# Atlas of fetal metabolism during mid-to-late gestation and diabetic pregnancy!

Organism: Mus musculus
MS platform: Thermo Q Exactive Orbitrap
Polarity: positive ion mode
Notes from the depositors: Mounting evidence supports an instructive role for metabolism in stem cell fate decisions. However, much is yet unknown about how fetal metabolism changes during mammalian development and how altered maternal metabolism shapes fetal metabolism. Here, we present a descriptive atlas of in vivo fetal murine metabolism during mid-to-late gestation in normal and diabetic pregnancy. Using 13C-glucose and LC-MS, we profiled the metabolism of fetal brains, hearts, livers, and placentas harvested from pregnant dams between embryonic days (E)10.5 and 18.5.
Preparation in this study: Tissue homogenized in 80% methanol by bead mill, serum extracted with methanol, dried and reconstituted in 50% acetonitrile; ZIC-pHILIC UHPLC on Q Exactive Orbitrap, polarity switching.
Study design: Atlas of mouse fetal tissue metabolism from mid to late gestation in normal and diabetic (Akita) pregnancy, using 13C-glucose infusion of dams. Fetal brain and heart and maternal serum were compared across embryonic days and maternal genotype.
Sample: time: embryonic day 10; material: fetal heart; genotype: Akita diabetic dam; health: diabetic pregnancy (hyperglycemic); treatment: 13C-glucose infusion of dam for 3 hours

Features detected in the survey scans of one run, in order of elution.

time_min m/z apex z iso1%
22.46 203.0060 1.3e4 - -
22.46 282.9721 1.0e4 - -
22.46 337.9391 5.3e3 - -
22.46 260.0099 4.5e3 - -
22.52 195.9767 2.0e4 - -
22.52 212.1388 1.9e4 - -
22.52 275.0901 1.8e4 - -
22.52 218.9836 1.5e4 - -
22.52 197.0084 1.2e4 - -
22.52 130.0497 6.4e3 - -
22.52 277.9566 5.3e3 - -
22.57 139.0176 1.4e5 1 5
22.57 164.0665 9.5e4 1 11
22.57 97.9916 3.9e4 - -
22.57 212.0498 1.8e4 - -
22.57 200.9315 1.2e4 - -
22.57 220.9188 7.5e3 - -
22.57 182.0285 6.3e3 - -
22.57 213.1323 5.0e3 - -
22.63 137.9835 5.3e4 - -
22.63 122.0062 3.3e4 - -
22.63 157.0281 1.2e4 - -
22.63 239.9633 1.2e4 - -
22.63 260.9111 8.5e3 - -
22.63 239.1483 6.4e3 - -
22.63 240.9974 4.9e3 - -
22.69 162.9286 4.2e4 - -
22.69 290.0335 3.1e4 - -
22.69 212.0525 3.0e4 - -
22.69 291.0676 2.8e4 - -
22.69 274.0561 2.4e4 - -
22.69 135.0664 2.3e4 - -
22.69 356.0048 1.8e4 - -
22.69 340.0281 1.0e4 - -
22.69 223.0499 7.4e3 - -
22.75 217.1790 2.6e4 - -
22.75 212.1173 1.7e4 - -
22.75 212.0779 1.7e4 - -
22.75 212.0682 1.6e4 - -
22.80 400.2428 2.2e5 1 22
22.80 383.2162 9.9e4 1 24
22.80 370.2323 2.8e4 - -
22.80 353.2057 2.2e4 - -
22.80 394.3514 2.0e4 - -
22.80 126.0524 1.8e4 - -
22.80 331.0011 1.4e4 - -
22.80 202.0681 1.0e4 - -
22.80 119.0855 1.0e4 - -
22.80 264.2523 8.8e3 - -
22.80 192.1590 8.4e3 - -
22.80 220.9246 7.8e3 - -
22.80 224.1278 7.3e3 - -
22.86 279.1582 2.6e5 1 17
22.86 432.2366 1.1e5 1 24
22.86 290.2680 1.0e5 1 18
22.86 415.2100 7.0e4 1 25
22.86 212.1050 6.8e4 - -
22.86 212.1029 5.1e4 - -
22.86 327.0069 4.9e4 - -
22.86 295.2370 4.6e4 - -
22.86 304.2472 4.4e4 1 17
22.86 332.2783 4.1e4 - -
22.86 258.2419 3.8e4 - -
22.86 315.2519 3.6e4 - -
22.86 288.2523 2.7e4 - -
22.86 154.0440 2.6e4 - -
22.86 212.1081 2.6e4 - -
22.86 318.2991 2.5e4 - -
22.86 212.1355 2.4e4 - -
22.86 258.2055 2.4e4 - -
22.86 297.9591 2.3e4 - -
22.86 216.1953 2.0e4 - -
22.86 316.2836 2.0e4 - -
22.86 296.9251 1.9e4 - -
22.86 249.1848 1.7e4 - -
22.86 162.1121 1.6e4 - -
22.86 299.2572 1.6e4 - -
22.86 348.3096 1.5e4 - -
22.86 374.9024 1.5e4 - -
22.86 351.9361 1.4e4 - -
22.86 232.1901 1.4e4 - -
22.86 257.2213 1.4e4 - -
22.86 230.2104 1.3e4 - -
22.86 246.1955 1.3e4 - -
22.86 408.3673 1.3e4 - -
22.86 274.9927 1.2e4 - -
22.86 293.2213 1.2e4 - -
22.86 251.9773 1.2e4 - -
22.86 188.1642 1.1e4 - -
22.86 241.2156 1.1e4 - -
22.86 418.8916 1.1e4 - -
22.86 526.4297 1.1e4 - -
22.86 298.2733 1.0e4 - -
22.86 346.0305 9.7e3 - -
22.91 149.0230 1.7e5 1 9
22.91 447.9132 1.1e5 - -
22.91 449.9101 9.0e4 - -
22.91 278.2106 9.0e4 1 17
22.91 430.8867 8.7e4 - -
22.91 212.1294 8.3e4 - -
22.91 432.8837 6.7e4 - -
22.91 445.9162 5.6e4 - -
22.91 329.0039 5.5e4 - -
22.91 205.0855 5.3e4 - -
22.91 190.0494 4.9e4 - -
22.91 272.2575 4.8e4 - -
22.91 428.8897 4.5e4 - -
22.91 405.1982 4.3e4 - -
22.91 406.2210 3.7e4 1 29
22.91 223.0958 3.5e4 - -
22.91 451.9072 3.5e4 - -
22.91 315.1573 3.4e4 - -
22.91 300.2886 3.4e4 - -
22.91 214.1795 3.4e4 - -
22.91 244.2262 3.4e4 - -
22.91 381.2961 3.2e4 - -
22.91 434.8804 3.1e4 - -
22.91 256.2262 3.0e4 - -
22.91 212.1741 3.0e4 - -
22.91 330.2164 2.8e4 - -
22.91 353.2651 2.6e4 - -
22.91 297.1587 2.5e4 - -
22.91 423.2477 2.5e4 - -
22.91 222.1484 2.3e4 - -
22.91 267.2056 2.2e4 - -
22.91 376.3408 2.1e4 - -
22.91 310.2001 2.0e4 - -
22.91 354.0345 1.9e4 - -
22.91 286.2732 1.8e4 - -
22.91 227.1998 1.7e4 - -
22.91 226.1792 1.6e4 - -
22.91 255.2312 1.6e4 - -
22.91 306.2991 1.6e4 - -
22.91 161.0957 1.6e4 - -
22.91 193.1582 1.5e4 - -
22.91 213.1842 1.5e4 - -
22.91 242.2105 1.5e4 - -
22.91 328.2007 1.5e4 - -
22.91 163.0749 1.4e4 - -
22.91 262.2371 1.4e4 - -
22.91 240.1954 1.4e4 - -
22.91 243.1371 1.3e4 - -
22.91 450.0090 1.3e4 - -
22.91 287.2207 1.3e4 - -
22.91 327.0765 1.3e4 - -
22.91 286.2004 1.2e4 - -
22.91 212.1144 1.2e4 - -
22.91 346.3304 1.1e4 - -
22.91 545.9972 1.1e4 - -
22.91 294.2056 1.1e4 - -
22.91 155.1175 9.4e3 - -
22.96 338.3405 3.2e5 1 23
22.96 238.1794 1.3e5 1 14
22.96 256.2626 1.1e5 1 16
22.96 117.0699 1.1e5 1 12
22.96 250.1795 8.8e4 1 17
22.96 228.2315 8.0e4 - -
22.96 158.1536 7.8e4 - -
22.96 212.0130 6.0e4 - -
22.96 200.2005 5.0e4 - -
22.96 330.1688 4.8e4 - -
22.96 220.1689 4.7e4 - -
22.96 200.1640 4.1e4 - -
22.96 355.3670 3.7e4 - -
22.96 186.1849 3.6e4 - -
22.96 680.4781 3.1e4 1 38
22.96 242.2469 2.6e4 - -
22.96 231.1157 2.5e4 - -
22.96 251.1747 2.4e4 - -
22.96 214.2160 2.4e4 - -
22.96 211.1689 2.3e4 - -
22.96 261.1587 2.2e4 - -
22.96 336.3249 2.2e4 - -
22.96 198.1849 2.0e4 - -
22.96 177.1269 1.9e4 - -
22.96 313.1890 1.8e4 - -
22.96 219.0982 1.8e4 - -
22.96 240.1700 1.8e4 - -
22.96 310.3092 1.7e4 - -
22.96 144.1380 1.7e4 - -
22.96 230.1169 1.7e4 - -
22.96 225.1952 1.6e4 - -
22.96 174.1485 1.6e4 - -
22.96 166.0859 1.6e4 - -
22.96 122.0811 1.6e4 - -
22.96 234.1848 1.4e4 - -
22.96 194.1536 1.3e4 - -
22.96 201.1846 1.3e4 - -
22.96 182.1171 1.3e4 - -
22.96 388.2103 1.3e4 - -
22.96 284.1958 1.3e4 - -
22.96 91.0539 1.2e4 - -
22.96 332.0526 1.2e4 - -
22.96 208.1690 1.2e4 - -
22.96 91.0546 1.1e4 - -
22.96 270.2784 1.1e4 - -
22.96 222.1844 1.1e4 - -
22.96 253.1902 9.8e3 - -
22.96 223.1684 9.7e3 - -
22.96 170.1536 9.6e3 - -
22.96 179.1062 9.5e3 - -
22.96 331.2003 9.5e3 - -
22.96 239.1276 9.4e3 - -
22.96 136.1118 9.1e3 - -
22.96 221.0167 8.8e3 - -
22.96 243.1485 8.4e3 - -
22.96 185.1280 7.7e3 - -
23.02 237.1954 2.5e5 1 15
23.02 249.1953 1.2e5 1 12
23.02 112.0870 6.7e4 - -
23.02 236.0726 6.4e4 - -
23.02 181.1330 6.4e4 - -
23.02 172.1692 4.4e4 - -
23.02 151.0862 3.6e4 - -
23.02 210.1850 3.4e4 - -
23.02 188.9572 3.3e4 - -
23.02 190.9569 3.0e4 - -
23.02 180.1014 2.7e4 - -
23.02 241.0851 2.1e4 - -
23.02 284.2938 2.0e4 - -
23.02 165.1019 1.8e4 - -
23.02 433.3555 1.7e4 - -
23.02 226.1218 1.6e4 - -
23.02 162.0910 1.5e4 - -
23.02 281.2657 1.5e4 - -
23.02 297.2890 1.5e4 - -
23.02 156.1380 1.4e4 - -
23.02 154.1223 1.3e4 - -
23.02 299.3046 1.2e4 - -
23.02 179.1174 1.2e4 - -
23.02 168.1379 9.6e3 - -
23.02 166.1223 8.1e3 - -
23.02 176.1067 8.0e3 - -
23.07 220.1325 1.0e5 1 13
23.07 169.1332 8.9e4 1 9
23.07 202.1222 8.7e4 1 14
23.07 195.1852 1.9e4 - -
23.07 181.1694 1.8e4 - -
23.07 288.2885 1.1e4 - -
23.07 150.0910 1.1e4 - -
23.07 250.1908 1.0e4 - -
23.07 313.3200 8.9e3 - -
23.13 274.2730 1.7e5 1 17
23.13 158.0961 2.5e4 - -
23.13 226.1585 2.3e4 - -
23.13 139.1227 9.3e3 - -
23.13 296.9169 9.2e3 - -
23.13 219.1485 7.8e3 - -
23.13 164.9702 6.3e3 - -
23.19 246.2419 2.2e5 1 15
23.19 218.2108 6.8e4 1 11
23.19 195.1126 1.4e4 - -
23.19 144.0804 1.3e4 - -
23.19 198.0908 9.9e3 - -
23.19 250.8910 5.7e3 - -
23.24 122.0600 4.1e4 - -
23.24 184.1691 1.8e4 - -
23.24 198.0548 8.5e3 - -
23.24 270.9079 4.7e3 - -
23.30 138.0659 1.6e4 - -
23.30 230.9157 1.6e4 - -
23.30 147.0549 6.4e3 - -
23.30 266.9137 5.6e3 - -
23.30 194.1285 4.5e3 - -
23.37 208.9340 2.4e4 - -
23.37 642.6004 5.3e3 - -
23.43 210.9295 9.7e3 - -
23.43 169.0014 9.3e3 - -
23.55 232.9109 5.5e3 - -
23.55 151.0320 5.3e3 - -
23.61 186.9520 1.5e4 - -
23.61 270.3143 8.2e3 - -
23.61 188.9476 6.0e3 - -
23.73 178.9857 3.2e4 - -
23.73 210.0278 1.1e4 - -
23.73 298.3456 5.8e3 - -
23.73 420.0206 5.4e3 - -
23.79 194.9968 2.8e4 - -
23.79 242.2832 2.3e4 1 16
23.79 214.9830 1.9e4 - -
23.79 214.2521 1.7e4 - -
23.79 212.0242 4.8e3 - -
23.85 196.0123 1.1e4 - -
23.85 216.9787 7.6e3 - -
23.85 373.0232 5.0e3 - -
23.91 180.9811 1.3e4 - -
23.91 202.9630 9.0e3 - -
23.91 194.0047 5.2e3 - -
23.91 249.9599 5.2e3 - -
23.97 207.0170 1.1e4 - -
24.15 193.0014 7.5e4 - -
24.15 200.9676 2.5e4 - -
24.15 244.9319 5.3e3 - -
24.15 148.0601 4.7e3 - -
24.21 244.2625 6.0e3 - -
24.28 212.0771 5.5e3 - -
24.34 322.9087 4.5e3 - -
24.58 135.1165 6.3e3 - -
24.81 194.1533 8.9e3 - -
24.81 230.1299 4.9e3 - -
24.94 212.1738 1.4e4 - -
24.94 159.1487 6.6e3 - -
25.00 416.0262 4.9e3 - -
25.23 243.1945 5.2e3 - -
25.29 171.1058 5.7e3 - -
25.35 230.2470 4.7e4 1 16
25.35 323.1685 5.3e3 - -
25.35 150.0263 4.7e3 - -
25.41 171.0528 6.3e3 - -
25.41 456.0185 4.8e3 - -
25.41 223.1682 4.7e3 - -
25.47 161.1168 4.8e3 - -
25.53 319.1651 5.7e3 - -
25.53 171.1032 5.1e3 - -
25.59 212.0633 2.4e4 - -
25.59 247.2257 5.0e3 - -
25.59 116.1070 4.5e3 - -
25.65 212.1386 1.2e4 - -
25.65 194.1285 4.7e3 - -
25.71 304.2986 1.5e4 1 29
25.71 212.0510 9.9e3 - -
25.76 212.0690 6.0e3 - -
25.76 171.1044 5.8e3 - -
25.82 177.0853 4.8e3 - -
25.88 202.2159 2.3e4 - -
25.88 171.1199 7.8e3 - -
26.00 228.2677 7.5e3 - -
26.00 490.9784 5.6e3 - -
26.00 209.1528 5.0e3 - -
26.00 234.0640 4.7e3 - -
26.00 254.1489 4.5e3 - -
26.17 434.0370 5.9e3 - -
26.17 135.1165 5.8e3 - -
26.23 194.1534 7.1e3 - -
26.29 214.2521 4.9e3 - -
26.35 212.0497 7.2e3 - -
26.35 213.1950 5.0e3 - -
26.40 212.1749 2.1e4 - -
26.40 171.1199 7.7e3 - -
26.46 212.0102 2.2e4 - -
26.46 185.1278 4.8e3 - -
26.52 171.0531 5.5e3 - -
26.57 171.1373 2.3e4 - -
26.63 200.2365 7.7e3 - -
26.63 234.1147 5.4e3 - -
26.69 212.1772 3.6e4 - -
26.69 158.1899 3.4e4 - -
26.75 186.2211 3.8e4 1 14
26.75 214.2160 6.6e3 - -
26.75 141.0654 4.9e3 - -
26.81 171.0871 9.9e3 - -
26.86 212.1353 1.3e4 - -
26.86 113.0597 4.8e3 - -
26.92 212.1209 6.2e3 - -
26.92 268.1532 4.8e3 - -
26.98 212.1303 3.7e4 - -
26.98 239.1281 5.2e3 - -
27.03 212.0134 2.4e4 - -
27.03 468.3873 5.0e3 - -
27.03 210.0714 4.6e3 - -
27.09 212.1110 8.1e3 - -
27.09 245.2099 4.8e3 - -
27.15 212.0589 3.7e4 - -
27.15 171.1200 6.8e3 - -
27.21 212.0673 8.7e3 - -
27.33 212.0098 2.0e4 - -
27.33 408.3667 5.1e3 - -
27.33 252.2059 4.7e3 - -
27.39 234.1152 5.7e3 - -
27.39 422.1825 4.7e3 - -
27.39 258.0540 4.6e3 - -
27.67 212.1249 3.5e4 - -
27.73 212.1745 2.9e4 - -
